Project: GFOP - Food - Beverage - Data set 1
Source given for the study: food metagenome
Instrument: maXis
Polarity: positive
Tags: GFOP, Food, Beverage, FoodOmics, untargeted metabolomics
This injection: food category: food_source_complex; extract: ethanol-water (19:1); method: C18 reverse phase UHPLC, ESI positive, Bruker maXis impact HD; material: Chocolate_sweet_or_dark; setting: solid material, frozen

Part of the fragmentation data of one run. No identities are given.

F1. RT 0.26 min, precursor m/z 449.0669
104.0713	4
120.9646	6
185.0440	14
192.9875	4
203.0516	34
365.1046	100
366.1125	13
381.0796	21
382.0833	3
383.0862	3

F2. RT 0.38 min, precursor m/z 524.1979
119.0483	8
123.0447	15
136.0741	81
137.0779	5
147.0451	8
165.0545	100
166.0572	11
182.0813	92
183.0863	10
185.0918	4

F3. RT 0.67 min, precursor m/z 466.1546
138.0662	6
181.0706	41
237.0277	5
273.0487	10
289.1219	5
399.0756	4
403.1052	11
417.0910	15
421.1160	4
466.1508	100

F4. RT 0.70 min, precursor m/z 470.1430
138.0659	9
181.0714	100
182.0734	9
255.0390	9
273.0504	21
399.0841	8
403.1043	10
405.1006	10
417.0941	35
418.0938	7

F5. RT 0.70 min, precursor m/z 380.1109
138.0662	20
181.0716	100
182.0748	8
203.0537	94
204.0564	4
219.0201	5
221.0660	16
237.0291	15
255.0396	25
273.0505	54

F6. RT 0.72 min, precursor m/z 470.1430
181.0715	100
182.0734	8
255.0395	8
273.0504	22
399.0847	8
403.1064	10
405.1011	7
417.0945	39
418.0963	7
421.1169	7

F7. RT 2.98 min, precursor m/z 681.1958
146.0604	56
161.0602	14
174.0515	19
182.0941	23
192.0667	19
193.0848	20
209.0794	11
210.0885	100
211.0915	13
346.0974	10

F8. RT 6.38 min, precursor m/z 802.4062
220.0370	20
250.0470	5
268.0584	4
286.0727	4
337.2728	100
338.2758	19
430.1112	5
466.1278	4
556.3019	7
557.3130	4

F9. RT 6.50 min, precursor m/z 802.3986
140.0692	9
152.0704	18
188.0915	9
220.0374	9
337.2742	99
338.2750	18
538.2933	22
556.3032	100
557.3082	29
586.3144	14

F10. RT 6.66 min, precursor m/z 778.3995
124.9983	3
152.0701	3
184.0729	100
185.0756	6
220.0365	4
313.2727	22
314.2771	6
514.2972	4
532.3028	17
533.3067	5

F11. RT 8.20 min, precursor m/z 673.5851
184.0727	100
239.2381	5
348.2876	96
349.2954	22
573.4862	19
574.4914	6
575.5031	14

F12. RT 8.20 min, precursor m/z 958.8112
348.2867	38
349.2912	8
411.3566	2
433.3253	2
439.3845	2
633.5069	100
634.5120	37
635.5165	10
636.5123	2
903.4850	3
